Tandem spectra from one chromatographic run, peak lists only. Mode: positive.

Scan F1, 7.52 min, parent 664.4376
strong (>30%): 584.472 585.475 589.427
medium (5-30%): 102.068 117.089 133.085 177.111 221.137 567.443 586.476

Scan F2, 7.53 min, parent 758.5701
strong (>30%): 283.262 755.537 756.030 758.561
medium (5-30%): 284.266 633.455 677.476 747.025 756.534 757.033

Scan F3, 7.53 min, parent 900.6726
strong (>30%): 900.664
medium (5-30%): 161.059 173.071 231.159 283.186 624.518 753.448 804.603 884.640 897.173

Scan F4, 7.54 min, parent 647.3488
strong (>30%): 647.339
medium (5-30%): 133.085 177.111 221.138 239.084 265.162 298.164 527.394 528.393 567.445

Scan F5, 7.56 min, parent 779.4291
strong (>30%): 779.419
medium (5-30%): 659.469 660.470 677.475 678.482 679.492
weak (<5%): 265.165 309.129 404.971 699.519

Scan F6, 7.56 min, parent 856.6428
strong (>30%): 760.577 856.635
medium (5-30%): 191.099 349.273 761.577 762.589 762.804 765.539 839.611 840.517

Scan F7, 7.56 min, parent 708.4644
strong (>30%): 628.499
medium (5-30%): 133.085 221.137 365.136 611.472 629.501 630.500 633.453 702.988 705.510

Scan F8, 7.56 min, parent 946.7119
strong (>30%): 848.631 853.584 946.700
medium (5-30%): 157.119 215.161 273.208 849.637 854.583 929.667 944.684

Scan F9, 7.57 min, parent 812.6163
strong (>30%): 716.548 717.555 812.609
medium (5-30%): 133.086 173.117 177.109 718.554 721.509 795.576 796.597

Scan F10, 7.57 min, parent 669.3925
strong (>30%): 283.262 589.428
medium (5-30%): 221.142 284.264 419.795 584.490 585.476 590.434 653.483 658.965

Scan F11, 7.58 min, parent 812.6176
strong (>30%): 716.552 717.553 812.609
medium (5-30%): 101.059 173.117 245.174 339.284 718.560 721.506 795.581

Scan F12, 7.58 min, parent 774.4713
strong (>30%): 677.480 678.484
medium (5-30%): 659.468 673.527 679.486
weak (<5%): 117.089 133.085 221.135 680.499 770.726

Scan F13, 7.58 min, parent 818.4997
strong (>30%): 721.507 722.509
medium (5-30%): 703.490 717.547 718.553 723.519
weak (<5%): 339.284 353.252 419.246 719.546

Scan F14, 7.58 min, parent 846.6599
strong (>30%): 846.653
medium (5-30%): 115.112 173.151 231.193 289.235 339.287 721.503 751.515 765.527 829.620

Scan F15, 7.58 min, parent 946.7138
strong (>30%): 848.633 853.583 854.588 944.682 946.704
medium (5-30%): 133.100 157.123 215.165 849.630 850.644

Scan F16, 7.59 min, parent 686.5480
strong (>30%): 669.511 686.540
medium (5-30%): 131.071 133.087 161.115 442.273 589.425 670.518 680.972 681.484

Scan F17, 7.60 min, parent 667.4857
strong (>30%): 667.479
medium (5-30%): 133.084 589.433 658.967
weak (<5%): 177.109 547.335 585.466 659.404 659.471 660.462

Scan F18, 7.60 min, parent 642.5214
strong (>30%): 625.489 642.513
medium (5-30%): 133.084 177.106 327.207 380.906 415.254 626.498 636.953 637.460

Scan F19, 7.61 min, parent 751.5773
strong (>30%): 751.573
medium (5-30%): 115.111 117.089 133.084 173.154 233.172 365.136 672.531 743.559 749.495

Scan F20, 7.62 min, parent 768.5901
strong (>30%): 441.223 768.584
medium (5-30%): 173.158 309.279 334.327 442.237 555.306 556.307 751.560 765.458

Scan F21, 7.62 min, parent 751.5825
strong (>30%): 751.572
medium (5-30%): 107.068 173.153 397.259 441.224 442.227 689.345 743.557 749.456 749.503

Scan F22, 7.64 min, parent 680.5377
strong (>30%): 663.506 680.529
medium (5-30%): 177.114 275.269 295.195 327.200 425.351 661.412 664.505 677.507

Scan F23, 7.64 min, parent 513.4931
strong (>30%): 239.236 257.246 510.346 511.346
medium (5-30%): 123.114 240.238 275.255 347.218 493.406 510.438

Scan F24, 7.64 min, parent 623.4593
strong (>30%): 623.454
medium (5-30%): 133.084 177.110 184.070 283.268 463.310 614.936 615.443 621.407
weak (<5%): 219.120

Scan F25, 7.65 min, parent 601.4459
strong (>30%): 601.439
medium (5-30%): 133.085 177.108 592.923 593.426 598.488 599.492
weak (<5%): 581.457 595.411 599.405

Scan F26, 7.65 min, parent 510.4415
strong (>30%): 283.175 493.407 494.413
medium (5-30%): 133.084 159.101 239.236 257.250 299.293 354.249 464.270

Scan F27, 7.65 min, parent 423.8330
strong (>30%): 214.154 405.356 406.359
medium (5-30%): 115.110 173.153 174.154 195.124 231.196 233.173 272.200

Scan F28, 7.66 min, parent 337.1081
strong (>30%): 337.103
medium (5-30%): 222.153 335.251
weak (<5%): 156.960 237.183 335.121

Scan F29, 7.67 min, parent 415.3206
strong (>30%): 117.090 173.151 175.131 233.174 291.217 317.304 334.329
medium (5-30%): 115.111 349.259 396.416

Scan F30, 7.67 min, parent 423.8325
strong (>30%): 173.152 195.121 405.355 406.360
medium (5-30%): 115.111 117.091 185.133 243.174 269.722 289.236

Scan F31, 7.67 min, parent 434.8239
strong (>30%): 115.112 173.149 214.154 243.175 283.261 289.129 339.287 423.831 426.306 426.812

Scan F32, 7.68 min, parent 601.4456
strong (>30%): 598.432 601.438
medium (5-30%): 102.061 133.084 265.148 571.413 585.446 592.921 597.447 599.435

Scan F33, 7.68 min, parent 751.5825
strong (>30%): 751.574
medium (5-30%): 115.111 117.092 173.153 233.175 743.056
weak (<5%): 231.195 250.198 347.279 743.562

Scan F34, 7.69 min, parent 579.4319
strong (>30%): 579.427
medium (5-30%): 122.063 131.071 133.084 333.187 359.260 570.914 571.412 577.373 577.421

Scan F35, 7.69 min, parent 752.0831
strong (>30%): 752.074
medium (5-30%): 115.110 117.091 173.155 365.132 743.563
weak (<5%): 174.162 233.175 371.233 744.063

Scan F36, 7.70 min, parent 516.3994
strong (>30%): 177.088 516.394
medium (5-30%): 117.093 145.122 177.119 199.121 221.135 245.137 323.186 514.348

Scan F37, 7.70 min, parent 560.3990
strong (>30%): 548.901 557.412 557.916 558.416 560.391
medium (5-30%): 133.084 436.774 549.396 549.906 551.381

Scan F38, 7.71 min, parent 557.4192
strong (>30%): 557.412
medium (5-30%): 133.086 177.112 548.899 549.404 549.904 551.372 551.871 554.412 555.408

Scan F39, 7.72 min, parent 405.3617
strong (>30%): 133.085 195.121
medium (5-30%): 127.150 151.095 177.109 196.125 299.295 321.202 361.330 362.339

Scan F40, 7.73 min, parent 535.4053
strong (>30%): 526.886 527.387 535.400
medium (5-30%): 102.064 133.084 274.180 527.894 529.363 529.868 533.377

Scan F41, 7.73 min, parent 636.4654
strong (>30%): 636.458
medium (5-30%): 124.078 133.086 177.114 559.416 619.478 627.951 628.453 628.953 634.476

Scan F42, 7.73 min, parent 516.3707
strong (>30%): 504.873 505.373 507.351 507.852 513.386 513.888 514.388 516.366
medium (5-30%): 133.085 505.877

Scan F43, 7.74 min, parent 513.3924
strong (>30%): 504.874 505.374 513.386
medium (5-30%): 177.112 502.873 503.383 505.875 507.352 507.854 510.383

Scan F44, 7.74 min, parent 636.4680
strong (>30%): 636.464
medium (5-30%): 133.084 165.165 339.284 619.476 620.493 627.952 628.456 632.199 633.424

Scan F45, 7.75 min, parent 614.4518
strong (>30%): 614.447
medium (5-30%): 111.116 133.085 177.113 605.935 606.434 612.463 612.512
weak (<5%): 317.172 339.294

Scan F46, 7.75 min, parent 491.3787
strong (>30%): 482.860 483.359 483.863 485.337 491.374
medium (5-30%): 133.087 362.723 370.731 373.213 485.838

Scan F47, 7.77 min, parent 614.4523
strong (>30%): 614.446
medium (5-30%): 133.083 317.171 537.431 605.933 606.431 606.749 606.931 611.416 612.500

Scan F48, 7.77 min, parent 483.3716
strong (>30%): 142.936 155.099 177.113 195.121 383.311 405.354 481.362 483.374
medium (5-30%): 221.137 265.165

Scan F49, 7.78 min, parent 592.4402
strong (>30%): 592.435
medium (5-30%): 133.087 177.110 583.923 584.422
weak (<5%): 144.076 575.452 584.924 586.394 586.895

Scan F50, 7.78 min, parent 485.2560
strong (>30%): 485.251
medium (5-30%): 144.077 177.113 195.120 221.145 227.129 483.374
weak (<5%): 442.147 451.341 482.363

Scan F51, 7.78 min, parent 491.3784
strong (>30%): 482.857 485.336 491.374
medium (5-30%): 105.072 121.103 133.082 243.151 370.739 483.360 485.847

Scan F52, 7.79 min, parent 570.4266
strong (>30%): 570.421
medium (5-30%): 133.085 561.908 562.408 564.386
weak (<5%): 102.068 562.906 563.407 564.886 568.449

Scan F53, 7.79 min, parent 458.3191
strong (>30%): 151.096 361.330 362.333
medium (5-30%): 133.085
weak (<5%): 152.096 177.110 211.238 231.049 289.237 378.357

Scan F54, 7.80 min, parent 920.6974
strong (>30%): 383.312 677.975 789.989 920.689
medium (5-30%): 321.928 384.312 433.941 463.269 485.250 565.963

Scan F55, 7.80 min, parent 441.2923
strong (>30%): 133.085 151.095 361.331
medium (5-30%): 152.101 169.108 199.124 221.135 362.335 363.337 439.326

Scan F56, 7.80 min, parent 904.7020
strong (>30%): 904.692
medium (5-30%): 173.153 231.196 383.311 384.315 463.263 485.251 901.624
weak (<5%): 486.253 887.654

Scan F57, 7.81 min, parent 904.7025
strong (>30%): 904.693
medium (5-30%): 173.153 231.194
weak (<5%): 115.111 117.088 289.236 347.275 463.275 464.263 887.661

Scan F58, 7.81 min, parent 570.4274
strong (>30%): 561.908 570.421
medium (5-30%): 117.093 133.087 562.409 562.907 564.391 564.891 568.439 568.476

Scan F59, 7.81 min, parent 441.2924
strong (>30%): 151.095 361.329
medium (5-30%): 111.114 117.088 133.086 177.112 203.178 362.335 363.337 425.370

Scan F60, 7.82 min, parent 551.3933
strong (>30%): 539.896 540.395 548.406 548.909 549.409 551.387
medium (5-30%): 133.085 540.895 542.372 542.873

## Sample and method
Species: Homo sapiens
Instrument: maXis
Sample: material: skin swab
Data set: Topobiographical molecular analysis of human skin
